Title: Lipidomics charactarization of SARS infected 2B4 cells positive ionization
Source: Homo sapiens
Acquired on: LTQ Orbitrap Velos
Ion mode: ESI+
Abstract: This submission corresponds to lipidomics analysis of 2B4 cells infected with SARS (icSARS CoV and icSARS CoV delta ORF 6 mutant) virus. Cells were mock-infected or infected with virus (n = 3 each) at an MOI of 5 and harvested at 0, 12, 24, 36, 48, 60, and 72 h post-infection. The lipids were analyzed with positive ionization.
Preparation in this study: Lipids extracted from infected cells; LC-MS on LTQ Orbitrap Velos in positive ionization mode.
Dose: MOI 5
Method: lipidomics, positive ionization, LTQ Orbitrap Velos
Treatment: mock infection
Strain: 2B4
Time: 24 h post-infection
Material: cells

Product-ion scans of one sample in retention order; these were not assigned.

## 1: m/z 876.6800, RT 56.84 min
184.016(999),577.560(303)
735.676(139),603.557(131)
691.784(98),859.775(79)
817.698(48),858.600(41)

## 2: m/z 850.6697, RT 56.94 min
850.672(999),184.073(330)

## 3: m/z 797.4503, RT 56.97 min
781.428(999),424.456(582)
184.036(233),423.455(164)
657.651(78),738.619(68)
739.585(61),459.257(45)

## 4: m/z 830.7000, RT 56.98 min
184.005(999),184.973(149)
787.617(124),668.658(121)
812.736(109),771.624(80)
689.670(67)

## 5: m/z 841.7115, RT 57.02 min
183.988(999),823.737(307)
656.586(247),700.657(56)
717.664(56),841.719(48)

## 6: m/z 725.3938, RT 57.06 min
351.343(999),708.339(564)
365.248(308),364.238(289)
333.327(270),707.506(244)
339.996(204),666.581(130)
669.588(104),361.267(104)
362.344(81)

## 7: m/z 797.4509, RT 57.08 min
780.412(999),423.441(701)
184.031(127),737.577(44)
656.677(42)

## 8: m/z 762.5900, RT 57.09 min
184.018(999),577.529(183)
185.007(177),186.009(68)
621.632(62)

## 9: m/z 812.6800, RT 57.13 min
264.268(999),265.271(927)
184.073(823),266.274(259)
252.267(203),632.623(164)
253.271(158),634.638(90)
283.281(87),282.278(67)
631.617(58),207.997(52)
185.076(51)

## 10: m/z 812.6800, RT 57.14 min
632.667(999),631.695(812)
650.661(436),649.688(368)
630.706(216),633.656(104)
634.664(99),648.698(87)
627.590(79),620.676(50)
619.693(44),184.025(43)

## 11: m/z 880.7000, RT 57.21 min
183.997(999),185.000(258)
863.591(199),621.571(128)
793.530(94),607.622(86)
579.529(84),186.102(84)
821.661(56),697.826(44)
862.755(44)

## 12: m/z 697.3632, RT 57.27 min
323.271(999),680.206(849)
339.975(232),305.271(150)
641.453(94),411.403(68)
678.567(64),573.595(42)

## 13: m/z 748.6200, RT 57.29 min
183.997(999),364.215(303)
607.573(182),385.244(108)
730.515(60),184.934(60)

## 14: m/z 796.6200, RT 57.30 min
184.010(999),655.585(733)
737.572(401),521.470(172)
616.619(161),523.466(111)
551.514(89),634.718(87)
779.641(80),778.572(52)
525.432(52),184.995(46)
537.550(42)

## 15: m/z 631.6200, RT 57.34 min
264.268(999),265.271(366)
631.621(92),282.278(76)

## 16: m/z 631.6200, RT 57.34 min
264.270(999),613.649(519)
265.251(344),612.685(338)
601.665(78),600.671(53)
282.262(41)

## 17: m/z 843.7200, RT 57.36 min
183.996(999),825.729(423)
184.989(260),505.221(117)
824.777(90),186.003(77)
459.267(75),658.671(53)
784.698(44)

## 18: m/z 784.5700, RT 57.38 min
392.267(999),184.004(888)
393.321(358),725.533(279)
724.542(251),390.263(233)
766.633(222),446.317(199)
643.618(117),420.299(92)
395.314(72),474.386(60)
448.350(52),600.526(50)
184.994(49),601.534(45)

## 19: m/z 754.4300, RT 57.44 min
380.357(999),737.245(586)
362.331(369),379.363(337)
392.273(276),339.957(202)
613.544(154),361.344(128)
695.491(128),393.244(114)
363.257(79),711.572(54)
394.326(50),340.970(50)

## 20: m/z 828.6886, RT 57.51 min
687.679(999),810.724(234)
184.045(215)

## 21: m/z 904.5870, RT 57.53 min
184.034(999),768.659(159)
887.778(146),592.587(121)
845.753(70),886.749(57)
763.837(55),822.818(54)
817.531(54),603.719(46)
721.794(42)

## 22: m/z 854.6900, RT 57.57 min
184.037(999),713.692(241)
794.622(96),655.621(95)
185.022(86),795.621(73)

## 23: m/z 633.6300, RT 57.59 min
615.676(999),266.255(231)
614.688(230),267.249(135)
616.588(57),284.255(45)
265.237(42)

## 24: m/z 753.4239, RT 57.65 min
379.396(999),736.395(400)
361.392(326),340.005(163)

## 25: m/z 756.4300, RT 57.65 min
380.397(999),739.427(630)
379.401(309),362.437(295)
381.454(237),382.416(165)
342.001(146),738.662(124)
363.426(120),697.501(119)
361.404(106),184.157(66)
342.998(51),341.026(46)

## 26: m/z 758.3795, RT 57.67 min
184.012(999),758.389(747)
392.262(487),420.296(478)
364.243(189),740.632(174)
367.313(153),339.256(100)
395.333(73),503.121(49)

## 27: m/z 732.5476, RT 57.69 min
184.005(999),392.274(402)
420.316(194),714.571(128)
364.219(109),591.570(107)
341.280(86)

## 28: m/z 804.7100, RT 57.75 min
184.025(999),605.580(389)
185.013(177),663.648(149)
786.729(97),420.292(87)
745.516(87),680.688(78)
619.578(45)

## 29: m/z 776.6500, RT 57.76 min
183.987(999),392.274(569)
591.543(266),385.232(206)
390.217(124),758.572(112)
577.520(101),635.578(78)
387.242(56),733.603(54)
184.986(49)

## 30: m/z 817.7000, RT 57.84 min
184.038(999),799.742(214)
185.008(214),798.761(123)
186.016(60)

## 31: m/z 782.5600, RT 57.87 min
723.519(999),184.020(473)
599.525(191),641.615(138)
392.274(64),420.331(49)
602.607(43)

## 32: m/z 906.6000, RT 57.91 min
183.979(999),646.548(936)
824.738(514),838.663(475)
789.653(420),888.680(416)
821.553(360),765.838(342)
770.736(334),847.546(311)
287.050(272),184.940(245)
889.784(244),607.655(229)
283.151(215),829.642(198)
819.566(195),605.627(175)
775.715(168),761.701(164)
624.192(162),782.692(150)

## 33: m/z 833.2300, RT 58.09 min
184.073(999),355.068(564)
356.069(393),299.060(325)
221.083(229),149.044(203)
285.008(194),281.050(177)
359.027(136),239.093(125)
300.061(121),225.042(110)
360.027(102),416.035(83)
282.050(81),286.008(78)
415.034(75),167.054(74)
222.083(71),344.975(64)
341.018(51),240.094(44)

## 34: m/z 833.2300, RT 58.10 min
355.071(999),356.069(759)
281.037(272),504.120(158)
670.693(152),184.020(147)
282.024(138),503.133(124)
266.987(112),430.107(107)
429.107(101),816.039(74)
773.625(59),578.151(54)
341.015(50),267.968(50)
221.058(49),669.701(42)

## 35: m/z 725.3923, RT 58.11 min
351.334(999),708.376(495)
364.254(493),365.245(358)
333.347(251),707.605(243)
666.523(233),339.985(190)
362.265(136),361.253(133)

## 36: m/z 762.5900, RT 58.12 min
184.003(999),184.987(201)
577.536(184),185.988(81)

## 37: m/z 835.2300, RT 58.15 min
184.073(999),356.069(105)
355.068(99),357.066(86)
149.044(67),185.076(67)
299.060(61),221.083(59)
285.009(47),358.067(44)
281.050(40),300.061(40)

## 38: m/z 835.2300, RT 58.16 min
356.042(999),357.043(958)
355.052(958),184.008(673)
474.385(643),358.049(441)
281.015(295),776.620(264)
476.374(249),448.364(245)
282.008(215),747.543(197)
283.004(197),505.115(195)
816.668(165),475.371(163)
506.128(144),504.105(138)
431.073(134),266.960(129)
818.293(114),430.064(111)

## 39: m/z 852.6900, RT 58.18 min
184.073(999),852.686(649)
425.397(67)

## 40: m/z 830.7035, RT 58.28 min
650.641(999),184.072(843)
284.294(152),266.283(118)
185.076(100),384.382(80)
632.629(73)

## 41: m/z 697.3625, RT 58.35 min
323.304(999),680.217(929)
641.514(187),305.267(184)
339.992(176),678.726(150)
311.332(70),599.586(52)
573.583(50)

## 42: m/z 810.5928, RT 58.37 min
630.639(999),648.654(457)
184.008(312),751.545(207)
632.652(116),448.337(108)
669.638(87),420.292(73)
792.623(63),618.635(61)
625.550(54),750.541(45)

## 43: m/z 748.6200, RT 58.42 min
184.022(999),364.232(418)
607.592(220),385.263(155)
730.536(83),185.001(68)

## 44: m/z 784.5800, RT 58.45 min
184.018(999),725.539(337)
392.290(201),724.545(187)
643.576(97),766.581(97)
390.339(97),446.425(91)
393.300(69),448.334(68)
184.935(57),601.530(51)

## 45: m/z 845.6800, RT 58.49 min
184.004(999),185.000(135)
827.698(98),660.595(91)
826.732(47),786.642(43)

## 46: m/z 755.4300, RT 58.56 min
379.336(999),381.374(701)
738.488(655),380.370(504)
696.526(254),737.823(248)
363.378(233),614.556(216)
340.055(182),393.308(182)
362.372(166),341.989(128)
392.330(117),364.335(95)
699.570(89),341.031(70)
572.587(58),657.632(56)
365.353(41)

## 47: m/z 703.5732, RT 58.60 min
184.027(999),685.609(185)
364.255(101),365.250(88)
497.348(55)

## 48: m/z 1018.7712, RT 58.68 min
1000.853(999),1018.773(454)
933.652(430),882.748(188)
983.227(134),838.898(131)
651.704(129),1001.727(115)
717.696(112),630.683(107)
944.294(101),720.003(98)
887.359(95),655.591(86)
617.667(84),898.701(80)
962.659(79),575.562(77)
560.635(76),773.680(75)
942.934(75),901.757(73)

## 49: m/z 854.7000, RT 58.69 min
713.677(999),184.014(381)
712.705(112),795.606(88)
794.636(76),711.662(53)
655.617(46)

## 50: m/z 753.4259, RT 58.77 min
379.356(999),361.354(361)
736.407(347),339.966(167)
392.276(160),393.254(110)
735.685(96)

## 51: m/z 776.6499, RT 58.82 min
184.032(999),392.298(334)
591.584(168),385.254(107)
635.656(107),390.281(73)
758.598(65),577.566(52)

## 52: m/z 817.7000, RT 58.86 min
184.038(999),799.743(196)
185.013(169),798.735(71)
186.020(55)

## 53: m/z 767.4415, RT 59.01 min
393.372(999),184.013(579)
626.564(452),750.251(388)
375.358(328),707.499(176)
339.968(170),708.603(109)
184.978(71),642.645(57)
627.587(57),625.568(51)
526.339(45),748.889(40)

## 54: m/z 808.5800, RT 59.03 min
184.001(999),749.521(627)
448.349(321),420.315(193)
790.597(156),628.638(142)
667.627(129),537.476(126)
625.547(111),392.274(97)
683.662(68),535.459(67)
750.515(62),389.271(61)
684.647(56),630.712(55)
765.537(55),361.301(53)
417.322(52),646.710(51)
549.570(49),791.618(46)

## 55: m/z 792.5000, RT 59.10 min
651.566(999),436.454(759)
607.592(702),184.013(642)
418.441(357),435.477(259)
775.501(223),606.590(129)
321.992(119),774.670(100)
417.480(99),733.557(96)
605.590(94),521.475(63)
185.020(45)

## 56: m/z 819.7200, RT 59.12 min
184.024(999),185.008(251)
801.758(129),186.034(72)
634.648(68),800.794(60)

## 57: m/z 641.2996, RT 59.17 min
624.268(999),267.181(662)
622.657(517),623.595(480)
339.914(230),283.201(157)
355.354(107),585.426(87)
311.309(60),284.293(47)
249.304(44)

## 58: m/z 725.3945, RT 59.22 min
351.321(999),708.405(399)
364.224(390),365.235(290)
666.524(254),707.786(245)
333.296(225),339.976(177)
362.256(123),361.301(97)
706.742(46)

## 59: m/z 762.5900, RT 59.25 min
184.010(999),184.991(198)
577.549(167),185.993(64)

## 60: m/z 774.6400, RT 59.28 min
184.010(999),633.604(239)
731.538(120),390.260(106)
